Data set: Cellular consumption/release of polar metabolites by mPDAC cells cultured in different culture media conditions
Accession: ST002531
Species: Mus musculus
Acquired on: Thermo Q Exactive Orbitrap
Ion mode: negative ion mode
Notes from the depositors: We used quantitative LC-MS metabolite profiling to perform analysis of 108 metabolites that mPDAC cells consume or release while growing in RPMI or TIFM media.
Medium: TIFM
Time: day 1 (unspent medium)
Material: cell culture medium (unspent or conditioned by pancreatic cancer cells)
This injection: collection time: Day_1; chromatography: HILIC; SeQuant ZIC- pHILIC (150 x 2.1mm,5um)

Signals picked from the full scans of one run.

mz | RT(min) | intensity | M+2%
255.235 | 1.95 | 1.9e8 | 1
265.150 | 1.95 | 7.5e6 | 5
356.284 | 1.95 | 1.2e6 | -
685.552 | 1.95 | 1.1e6 | 15
886.714 | 1.95 | 9.1e5 | -
269.251 | 1.95 | 8.0e5 | -
666.543 | 1.95 | 7.9e5 | -
722.607 | 1.95 | 6.0e5 | -
231.168 | 1.95 | 5.0e5 | -
860.707 | 1.95 | 3.0e5 | -
387.188 | 1.95 | 2.9e5 | -
373.263 | 1.97 | 3.8e6 | 3
667.539 | 1.97 | 2.8e6 | 11
347.283 | 1.97 | 2.2e6 | 12
366.253 | 1.97 | 4.2e5 | -
637.939 | 1.97 | 4.1e5 | -
297.155 | 1.99 | 1.3e6 | -
436.249 | 1.99 | 7.8e5 | -
297.296 | 1.99 | 7.4e5 | -
295.280 | 1.99 | 6.8e5 | -
255.217 | 1.99 | 6.8e5 | -
255.195 | 1.99 | 5.7e5 | -
281.251 | 1.99 | 4.1e5 | -
660.556 | 1.99 | 4.0e5 | -
858.691 | 1.99 | 3.7e5 | -
303.236 | 1.99 | 3.4e5 | -
299.312 | 1.99 | 3.3e5 | -
413.200 | 1.99 | 3.0e5 | -
283.246 | 1.99 | 2.8e5 | -
329.272 | 2.01 | 1.3e7 | -
374.248 | 2.01 | 2.3e6 | -
205.162 | 2.01 | 4.4e5 | -
371.283 | 2.01 | 3.6e5 | -
170.998 | 2.01 | 2.9e5 | -
553.723 | 2.01 | 2.8e5 | -
392.269 | 2.01 | 2.6e5 | -
227.204 | 2.03 | 3.4e6 | -
159.486 | 2.03 | 4.3e5 | -
429.199 | 2.03 | 3.7e5 | -
269.124 | 2.03 | 3.4e5 | -
312.174 | 2.04 | 5.2e5 | -
637.926 | 2.04 | 2.9e5 | -
365.250 | 2.06 | 2.1e6 | -
367.246 | 2.06 | 6.3e5 | -
96.971 | 2.08 | 8.8e5 | -
291.082 | 2.08 | 3.7e5 | -
98.968 | 2.16 | 3.1e5 | -
165.042 | 2.18 | 6.4e5 | -
157.125 | 2.20 | 5.2e5 | -
498.293 | 2.22 | 3.9e5 | -
249.034 | 2.24 | 1.9e6 | -
230.999 | 2.24 | 3.0e5 | -
143.109 | 2.32 | 3.1e5 | -
391.289 | 2.42 | 1.1e6 | 4
187.009 | 2.43 | 2.4e6 | 4
297.137 | 2.47 | 2.6e5 | -
237.126 | 2.49 | 8.2e5 | -
104.000 | 2.51 | 9.8e5 | -
188.953 | 2.51 | 4.0e5 | 63
182.047 | 2.51 | 3.7e5 | -
129.057 | 2.55 | 1.6e6 | -
84.010 | 2.55 | 1.1e6 | -
116.929 | 2.61 | 1.4e6 | -
89.025 | 2.63 | 2.2e6 | 1
84.010 | 2.63 | 1.1e6 | -
100.986 | 2.65 | 5.3e5 | -
96.971 | 2.67 | 5.6e5 | -
172.993 | 2.73 | 5.4e5 | 6
149.002 | 2.75 | 9.2e5 | -
172.959 | 2.77 | 9.0e5 | -
84.010 | 2.84 | 1.0e6 | -
115.041 | 2.90 | 5.8e5 | -
96.971 | 2.94 | 4.9e5 | -
94.981 | 2.96 | 4.3e6 | -
100.986 | 3.00 | 4.9e5 | -
96.971 | 3.04 | 4.9e5 | -
100.986 | 3.06 | 4.9e5 | -
94.981 | 3.08 | 4.2e6 | -
75.009 | 3.08 | 3.8e6 | -
84.010 | 3.10 | 1.1e6 | -
116.929 | 3.12 | 8.4e5 | -
96.971 | 3.12 | 4.7e5 | -
75.009 | 3.14 | 8.9e6 | -
75.009 | 3.18 | 1.4e7 | -
75.009 | 3.24 | 1.8e7 | -
75.009 | 3.30 | 1.9e7 | 1
104.000 | 3.34 | 1.5e6 | -
75.009 | 3.42 | 1.9e7 | -
89.025 | 3.46 | 1.4e6 | -
121.042 | 3.50 | 5.4e6 | -
115.041 | 3.50 | 4.5e6 | -
237.126 | 3.50 | 7.2e5 | -
100.986 | 3.50 | 4.4e5 | -
139.065 | 3.50 | 3.4e5 | -
233.069 | 3.50 | 3.0e5 | -
127.062 | 3.52 | 1.4e6 | -
241.085 | 3.54 | 6.0e5 | -
125.037 | 3.54 | 3.2e5 | -
123.903 | 3.54 | 3.0e5 | -
178.052 | 3.56 | 2.6e5 | -
